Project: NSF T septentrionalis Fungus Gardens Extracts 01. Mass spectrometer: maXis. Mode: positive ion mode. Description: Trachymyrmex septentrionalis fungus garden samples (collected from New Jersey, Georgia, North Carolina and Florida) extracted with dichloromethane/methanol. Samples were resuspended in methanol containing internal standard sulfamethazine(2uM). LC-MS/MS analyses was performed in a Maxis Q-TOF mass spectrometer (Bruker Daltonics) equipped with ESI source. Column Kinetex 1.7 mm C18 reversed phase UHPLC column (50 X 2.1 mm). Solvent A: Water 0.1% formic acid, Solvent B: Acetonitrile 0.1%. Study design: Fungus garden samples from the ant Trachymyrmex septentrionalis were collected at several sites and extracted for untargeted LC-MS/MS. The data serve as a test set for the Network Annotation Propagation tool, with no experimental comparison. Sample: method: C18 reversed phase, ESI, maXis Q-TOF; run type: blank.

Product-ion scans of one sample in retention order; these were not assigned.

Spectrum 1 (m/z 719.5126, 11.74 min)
strong (>30%): 453.2170 579.3585 705.5002 706.4934 719.5160
medium (5-30%): 239.1021 294.2717 327.0779 360.3191 378.1915 454.2179 467.2309 524.4785 579.9265 580.3642 593.3727 594.3739 603.5024 699.5489 717.6290
weak (<5%): 270.1062 303.1550 324.2600 406.3049 706.7041 716.5214 716.6002 717.5889

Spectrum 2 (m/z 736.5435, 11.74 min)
strong (>30%): 593.3721 719.5206 720.5186
medium (5-30%): 206.1180 267.2710 315.1942 332.3022 364.3564 453.2237 454.2217 467.2357 475.3083 511.2254 539.4708 561.3049 579.3597 580.3671 581.3544 594.3776 595.4288 632.4937 662.2797 669.6125 717.4935 717.5416 721.5212 722.5211 734.5762

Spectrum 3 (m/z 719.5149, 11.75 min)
strong (>30%): 453.2177 579.3561 593.3721 705.4973 719.5128
medium (5-30%): 203.0916 327.0829 364.3521 408.3488 427.3146 429.0921 454.2159 467.2389 580.3702 594.3783 651.5895 705.7134 706.4997 707.5074 716.6996
weak (<5%): 227.0930 353.1347 421.4530 427.4336 450.4287 461.2124 596.3975 703.6946

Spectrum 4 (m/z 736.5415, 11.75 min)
strong (>30%): 593.3741 719.5190 720.5170
medium (5-30%): 197.1267 198.9735 235.2375 327.0684 432.4294 453.2238 455.2304 497.0601 579.3607 587.5265 595.3902 596.6071 597.2875 598.4773 603.5437 619.3617 649.5112 656.6066 717.5071 717.6572 721.5143 732.6122 733.5039 733.9976 734.5563

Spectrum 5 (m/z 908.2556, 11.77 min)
strong (>30%): 221.0826 225.0427 239.1024 299.0612 301.0556 355.0722 356.0703 357.0663 359.0304 415.0408 429.0916
medium (5-30%): 187.1748 202.1762 281.0459 300.0568 341.0178 342.0043 360.0497 363.3531 373.0873 402.9925 416.0476 419.0226 431.0913 541.4722 747.4512 906.5012 906.6799

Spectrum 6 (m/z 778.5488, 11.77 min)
strong (>30%): 719.5151 720.5269
medium (5-30%): 201.1658 225.0511 271.1802 299.0630 302.1609 341.1750 367.2063 453.2164 454.4233 467.2398 493.3638 553.0552 579.3491 580.3624 593.3666 593.4612 603.5327 607.3786 681.5542 691.5020 693.9884 732.5391 738.5244 741.5012 748.5070 776.6426

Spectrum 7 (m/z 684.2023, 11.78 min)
strong (>30%): 225.0435 239.0955 341.0173 355.0673 359.0286 360.0329 429.0906
medium (5-30%): 221.0851 222.0830 227.0272 240.0946 266.9987 281.0535 285.0089 299.0627 299.0792 300.0561 301.0536 342.0200 343.0109 356.0703 357.0673 361.0248 400.9850 418.9950 419.9892 430.0881 431.0869

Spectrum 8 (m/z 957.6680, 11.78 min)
strong (>30%): 899.7063 900.7138
medium (5-30%): 168.1364 231.1100 237.0746 241.1407 306.1472 358.0634 387.0708 457.2930 600.5145 621.4806 622.5002 632.5606 743.9182 827.6163 895.7372 901.7223 903.6921 953.7469 955.6876
weak (<5%): 573.4734 617.4606 644.4673 729.4827 792.6957 902.7593 954.7968

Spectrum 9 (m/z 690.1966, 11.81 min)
strong (>30%): 225.0435 239.0945 240.0970 241.0913 301.0601 343.0156 356.0705 357.0677 358.0695 359.0279 360.0288 361.0269 362.0268 431.0873
medium (5-30%): 227.0402 285.0085 287.0053 299.0639 300.0631 341.0168 342.0206 344.0156 345.0152 355.0663 359.0643 363.0268 430.0869 432.0877

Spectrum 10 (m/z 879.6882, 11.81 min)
strong (>30%): 879.6843
medium (5-30%): 258.9639 260.1204 311.2915 313.0833 319.2262 552.4890 573.5110 594.4554 595.4734 637.4766 741.4965 742.5055 785.6494 791.5495 807.5648 819.5142 858.4705 877.6783
weak (<5%): 313.2911 480.3943 547.4709 638.4752 665.6143 698.4830 730.4929 835.6002 837.5920

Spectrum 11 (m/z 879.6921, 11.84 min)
strong (>30%): 879.6865
medium (5-30%): 309.2770 310.2795 311.2939 312.3004 742.5085 820.5484 876.6687
weak (<5%): 176.1156 189.1688 205.1978 210.0901 222.8903 311.3296 531.3030 536.3854 593.9142 677.4650 741.4868 783.7106 832.6860 851.9804 876.5114 876.6166 877.1426 877.6709 877.7145 877.8073

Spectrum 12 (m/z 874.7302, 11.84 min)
strong (>30%): 309.2757 311.2967 741.4954
medium (5-30%): 297.2312 301.2026 310.2754 355.3170 384.2189 392.2807 546.3207 563.4081 588.9591 615.4979 653.0173 686.6057 709.4454 742.4899 750.3662 805.6956 808.5305 816.6895 819.5291 820.5025 820.6208 827.6068 854.9368 870.7234 871.7292

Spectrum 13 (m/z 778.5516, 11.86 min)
strong (>30%): 593.3762 719.5142 720.5153
medium (5-30%): 190.1275 209.1277 257.2194 280.1393 297.1509 327.0750 336.9464 349.2576 355.0680 415.0305 453.2142 467.2350 491.0554 516.3442 579.3490 580.3641 594.3774 693.9933 719.1309 719.8463 720.8280 721.5145 741.4904 776.0679 776.5213

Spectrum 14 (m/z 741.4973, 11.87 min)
strong (>30%): 741.4971
weak (<5%): 195.0138 223.1471 231.0511 318.1213 327.0798 329.0905 417.0086 458.2107 512.2354 551.4995 594.3743 595.3788 601.5035 720.5125 721.5172 722.4999 726.6542 731.4633 738.5967 739.4391 739.5019

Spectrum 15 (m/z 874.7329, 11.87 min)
strong (>30%): 309.2812 311.2917
medium (5-30%): 228.1471 310.2859 312.2970 378.3267 575.4921 577.5275 587.6060 627.5348 667.6118 727.4837 741.4984 742.4999 798.5209 808.5969 819.5147 820.4957 820.5543 836.5591 858.5753 871.4802 871.5543 871.7178 872.5612 872.6461 872.6945 874.7249

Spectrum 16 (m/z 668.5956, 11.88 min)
strong (>30%): 386.3396 668.5998
medium (5-30%): 195.1679 226.0466 248.2303 256.2289 259.2546 268.9771 305.2532 342.0376 364.3681 387.3407 569.4828 621.4158 633.4493 643.2065 665.3981 666.5358 666.6187
weak (<5%): 266.7764 365.3603 382.3789 385.3231 485.3738 502.1405 613.0058 652.4146 665.5925

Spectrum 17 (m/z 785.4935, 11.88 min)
strong (>30%): 785.4913
medium (5-30%): 195.0270 239.0123 241.1449 274.9826 306.1926 328.3501 335.3267 420.7770 457.2415 467.3664 529.3185 596.7485 715.3808 727.4787 728.4649 728.5103 729.4641 741.4935 742.5222 754.5396 783.5583 783.7399 783.8652
weak (<5%): 334.3163 627.5623 717.4921 782.5327

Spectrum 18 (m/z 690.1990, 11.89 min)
strong (>30%): 225.0465 240.0968 343.0128 344.0132 356.0648 357.0678 358.0676 359.0281 360.0289 361.0246 362.0286 432.0861
medium (5-30%): 221.0817 222.0964 226.0437 227.0345 228.0413 239.0892 241.0943 287.0089 299.0635 300.0630 342.0163 355.0702 363.0287 402.9860 429.0885 431.0884

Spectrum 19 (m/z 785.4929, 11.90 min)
strong (>30%): 785.4926
medium (5-30%): 185.0792 347.2953 411.3613 486.3668 502.2953 532.3757 579.3534 580.3483 601.3278 601.5179 631.5904 696.9706 714.6479 716.5639 722.5408 727.4792 728.4600 741.5014 742.5093 742.5822 743.4996 755.6129 781.8361 783.1860 783.5344 783.5993 783.6995

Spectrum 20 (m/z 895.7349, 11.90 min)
strong (>30%): 895.7397
medium (5-30%): 177.1152 193.0932 223.0961 241.2005 281.0466 285.0120 341.0080 355.0698 356.2643 375.3549 391.2789 403.0448 430.1097 560.4314 571.4130 593.2601 599.4963 600.5015 618.5126 718.4661 781.0914 786.9943 791.6643 891.6688 893.5839 893.7300 893.8044

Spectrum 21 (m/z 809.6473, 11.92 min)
strong (>30%): 809.6460
medium (5-30%): 288.0634 419.2520 468.4104 579.3574 594.4035 611.5859 612.0104 643.4092 646.6266 719.5338 720.5079 741.5026 742.4789 743.5039 753.4722 754.4615 770.5312 805.6035 807.6295 807.6933
weak (<5%): 475.2497 477.3866 531.3684 744.5273 751.5662 765.4128 791.7836

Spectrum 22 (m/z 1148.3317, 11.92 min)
strong (>30%): 299.0670 355.0723 356.0703 429.0884 430.0984 431.0886
medium (5-30%): 208.0355 221.0863 223.0656 224.0632 225.0541 239.0903 266.9969 295.1069 297.0806 300.0676 301.0547 343.0250 357.0675 359.0292 361.0189 372.0961 373.0925 445.1265 446.1319 503.0995 899.7244 1074.8445

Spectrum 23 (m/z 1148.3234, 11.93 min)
strong (>30%): 299.0652 355.0722 356.0737 359.0279 371.1013 373.0955 429.0833 445.1172
medium (5-30%): 221.0839 281.0504 283.0528 298.0956 300.0570 301.0528 341.0286 344.9727 355.1848 357.0652 357.0919 372.0943 430.0942 431.0807 432.0929 433.0631 446.1206 447.1233 504.1143 639.0929

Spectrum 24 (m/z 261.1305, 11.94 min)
strong (>30%): 261.1296
medium (5-30%): 205.1343 258.1908 259.1955

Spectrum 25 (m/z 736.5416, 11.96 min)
strong (>30%): 719.5178 720.5154
medium (5-30%): 327.0734 335.2215 453.2173 454.2209 579.3566 580.3601 593.3822 594.3754 721.5277
weak (<5%): 217.1659 263.1691 377.1833 403.2055 420.4250 451.3629 455.2820 532.2314 569.5071 581.3514 598.9886 609.4068 691.4440 693.0137 718.3254 720.6355 730.3213

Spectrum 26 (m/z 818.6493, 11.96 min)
strong (>30%): 198.9764 818.6530
medium (5-30%): 228.1474 256.0281 297.2813 378.2344 499.4288 516.3481 523.2466 550.4172 551.4073 627.4549 657.5640 662.5356 662.5821 706.5300 707.5061 720.5276 753.6245 759.5900 760.6091 760.6891 789.5654 793.5944 801.6183 815.5302 815.6461 816.6704

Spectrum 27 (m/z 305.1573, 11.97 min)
strong (>30%): 305.1573
medium (5-30%): 303.1972
weak (<5%): 236.1364

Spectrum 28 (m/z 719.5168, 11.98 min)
strong (>30%): 453.2221 467.2351 579.3578 580.3613 593.3774 719.5123
medium (5-30%): 195.0091 255.2091 263.1389 292.2670 316.3002 318.1909 327.0742 337.3252 353.3460 364.3613 438.4039 454.2221 467.2779 468.2408 551.3440 560.4117 581.3639 594.3943 595.3829 622.4821 705.5101 716.5153

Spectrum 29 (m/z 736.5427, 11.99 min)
strong (>30%): 453.2195 593.3722 719.5169 720.5193
medium (5-30%): 195.0003 255.1667 285.1540 327.0807 467.2291 579.3597 580.3690 594.3839 716.5423 721.5285
weak (<5%): 218.1038 234.1612 309.1466 340.3225 381.3245 454.2192 455.2445 458.9820 539.4775 579.5033 595.3831 720.3774 733.5597 734.5596

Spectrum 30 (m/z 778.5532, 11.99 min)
strong (>30%): 593.3760 693.9879 719.5143 720.5204 721.5197
medium (5-30%): 188.0776 219.0595 230.0819 237.0791 267.0027 299.0663 327.0719 357.0625 361.0224 362.3358 498.2661 503.3156 523.4150 579.3720 580.3547 594.3887 604.5396 698.4996 705.5195 719.6187 741.5143 775.5782 776.4893

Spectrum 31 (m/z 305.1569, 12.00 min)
strong (>30%): 305.1551
medium (5-30%): 175.0734

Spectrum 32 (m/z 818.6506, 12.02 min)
strong (>30%): 818.6520
medium (5-30%): 198.9727 352.1457 594.4078 706.5347 707.5232 816.5404
weak (<5%): 199.9704 330.2777 341.2392 390.7873 405.3417 419.9966 476.9968 541.3679 550.4077 559.3713 578.4018 592.3589 632.5021 649.4788 662.5530 706.6516 753.4772 779.6702 815.6727 816.7159 816.8098

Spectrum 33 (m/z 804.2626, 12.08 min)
strong (>30%): 237.0787
medium (5-30%): 238.0813 239.0771 311.0963
weak (<5%): 194.9976 223.0658 224.0613 228.0367 300.0588 312.0949 313.0963

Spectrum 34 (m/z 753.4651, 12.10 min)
strong (>30%): 753.4640
medium (5-30%): 198.9753 475.2607 563.5029
weak (<5%): 195.0023 199.9765 200.0112 210.1505 216.9271 216.9821 307.8693 314.2808 426.1920 433.3760 483.2175 497.2144 523.4865 525.2596 533.7164 579.5267 591.5039 613.9174 640.9507 711.9761 713.9440 714.1962 734.5427 735.4531

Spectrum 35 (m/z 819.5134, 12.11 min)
strong (>30%): 198.9744 819.5107
medium (5-30%): 523.2379 753.4661 754.4719
weak (<5%): 198.8790 225.1058 238.9688 285.9178 313.2130 328.2342 335.2648 449.2043 501.2501 537.4832 538.4828 551.5187 578.5156 638.5999 646.5112 649.5592 755.4809 786.6390 801.4945 816.5416 817.5361 817.5884 817.6376

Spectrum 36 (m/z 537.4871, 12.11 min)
strong (>30%): 184.8840 534.5026 535.5105
medium (5-30%): 216.9184 239.2331 254.2632 281.1088 282.2790 332.8100 338.3311 340.1274 346.2022 371.2090 391.9227 420.3035 425.8682 454.4245 460.4814 469.3217 474.0048 476.2275 518.5554 534.5941 535.4084

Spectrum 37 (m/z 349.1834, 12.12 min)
strong (>30%): 349.1827
medium (5-30%): 184.8890 187.1430 199.0956 230.8618 273.0041 281.0822 316.1359 317.1556
weak (<5%): 283.2596 312.1618

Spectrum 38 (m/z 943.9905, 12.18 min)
strong (>30%): 682.6353 683.6363 943.9878
medium (5-30%): 258.8903 265.2568 364.9649 391.0822 396.2133 401.1971 429.2298 513.1240 520.1907 568.1416 576.4971 591.2859 610.1288 612.1686 621.2955 646.6116 665.6412 666.6346 681.6757 748.0513 759.8250 784.8503 836.3796 843.7052 909.0463

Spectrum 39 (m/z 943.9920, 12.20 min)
strong (>30%): 943.9971
medium (5-30%): 245.1816 270.8683 324.9202 362.9212 563.5034 577.6432 591.5201 616.9261 630.9679 633.1121 646.6616 663.6737 664.6155 665.6165 675.5497 681.5381 682.6299 683.6569 698.4225 724.9028 770.5838 786.5912 822.5600 867.3985 922.0112 923.1114 925.8716

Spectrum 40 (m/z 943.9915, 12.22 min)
strong (>30%): 943.9837
medium (5-30%): 279.2784 433.4868 475.3976 494.0059 498.7702 502.6663 560.7892 604.0516 611.1362 611.6564 632.3058 664.6322 682.6229 683.6410 696.6340 699.5480 705.2643 713.4500 713.6165 751.5504 755.6407 756.9152 789.3782 791.0212 869.0349 922.0010 933.0140

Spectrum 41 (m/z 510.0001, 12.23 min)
strong (>30%): 250.9467 279.7764 335.0566 336.7024 354.7329 386.9759 395.4802 404.4895 405.7691 412.3013 418.8798 424.4737 432.9284 442.4931 451.4789 507.4833
medium (5-30%): 256.9700 266.8230 280.9606 287.0120 310.0766 364.4099 399.6888 421.8799 424.9736 426.4533 462.6742 508.1429

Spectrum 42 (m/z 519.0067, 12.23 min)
strong (>30%): 377.4637 386.4767 395.4823 424.4812 433.0193 442.4971 451.5042 502.9493
medium (5-30%): 207.0966 290.8497 291.8521 309.9417 339.9738 342.9140 356.2814 364.9975 365.9567 368.9717 376.9810 402.7025 404.4820 413.1723 433.4744 437.7508 439.7654 452.4890 453.4879 512.7015

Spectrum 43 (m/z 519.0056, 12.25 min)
strong (>30%): 395.4810 424.4780 433.4779 442.4824 453.9464 507.5135
medium (5-30%): 192.8589 226.8493 248.9051 249.9547 270.9037 310.2073 314.9566 324.2110 344.9793 369.1782 386.3572 389.3017 390.7906 395.9901 402.7606 404.4904 407.2471 451.4921 480.9786 489.4840 498.4948 516.5013

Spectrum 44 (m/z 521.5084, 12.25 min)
strong (>30%): 254.8457 370.4586 388.4741 394.0323 395.4808 400.0915 404.4893 424.4734 433.4815 433.9350 442.4861 460.4920 463.2987 499.0023 499.4666
medium (5-30%): 294.0183 312.9558 331.8534 368.9824 382.7531 387.0117 404.9946 422.8349 424.9741 442.9732 471.2336 489.4766 492.8958

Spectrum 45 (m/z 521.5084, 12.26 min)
strong (>30%): 310.9720 377.9691 386.4735 395.4813 424.4687 439.2677 442.4822 443.0024
medium (5-30%): 268.9752 269.1505 285.1830 321.9680 387.9774 396.0018 401.7137 415.7755 415.9343 427.8483 433.9410 448.7174 480.4829 489.4870 489.9754 498.4947 498.9887 507.4980 509.3992 514.3187

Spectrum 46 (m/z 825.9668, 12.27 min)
strong (>30%): 825.9632
medium (5-30%): 214.9179 266.9118 427.9516 453.6930 462.1405 465.9789 528.8198 544.6675 597.5022 601.2929 602.8350 603.6592 619.8760 639.5925 642.6188 658.1204 666.6843 670.5567 673.7575 676.1039 677.5189 740.4003 758.9837 782.5597 806.6412 822.0208 822.9993

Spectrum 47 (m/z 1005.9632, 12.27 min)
strong (>30%): 943.9999 1005.9630
medium (5-30%): 203.9003 230.8834 269.8737 357.7936 448.3720 470.9026 491.0014 550.6902 592.4974 607.2872 630.3470 641.1284 644.7290 680.3859 795.3272 820.0883 854.7286 874.6328 907.4561 921.9964 923.0265 927.4615 945.0152 955.2034 982.4440 1001.4968

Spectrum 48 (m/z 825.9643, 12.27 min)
strong (>30%): 825.9636
medium (5-30%): 188.9160 216.9088 248.9004 271.2186 358.9038 373.9654 548.5121 571.8879 583.9292 605.6595 627.1727 629.7193 644.9080 645.2204 645.7899 656.1482 658.3598 660.6346 685.1840 695.2839 705.1704 731.6719 756.4493 761.2106 765.6143 817.8885 822.0225

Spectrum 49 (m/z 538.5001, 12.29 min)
strong (>30%): 166.0234 258.9370 326.8280 336.8018 336.8535 341.0631 354.9020 395.4579 398.4194 404.7827 412.9373 415.1716 424.5102 431.7924 433.0757 433.4709 442.4746 451.7347 451.7687 460.6562 465.1974 472.5296 473.1298 479.4934 480.4854 491.7065 498.5012 507.5197

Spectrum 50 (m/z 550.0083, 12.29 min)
strong (>30%): 168.9338 174.0022 204.9529 232.9315 361.0408 366.4386 375.4499 380.0383 386.4780 389.7316 421.5182 422.9719 424.9755 429.2863 433.9410 441.5153 443.4990 453.9943 471.9775 472.9888 480.4615 489.2618 489.8450 491.1530 492.7611 507.4903 523.8389 545.9452

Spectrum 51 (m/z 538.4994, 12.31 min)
strong (>30%): 188.9373 214.9284 272.8054 302.8512 304.8583 362.7661 362.8815 364.7549 385.4713 395.4873 397.2801 403.8260 412.7793 415.0270 418.7490 426.8598 437.3863 438.8339 447.3407 451.4879 467.7107 480.4887 480.9608 482.9847 498.4976 527.2120 529.0078 536.0533
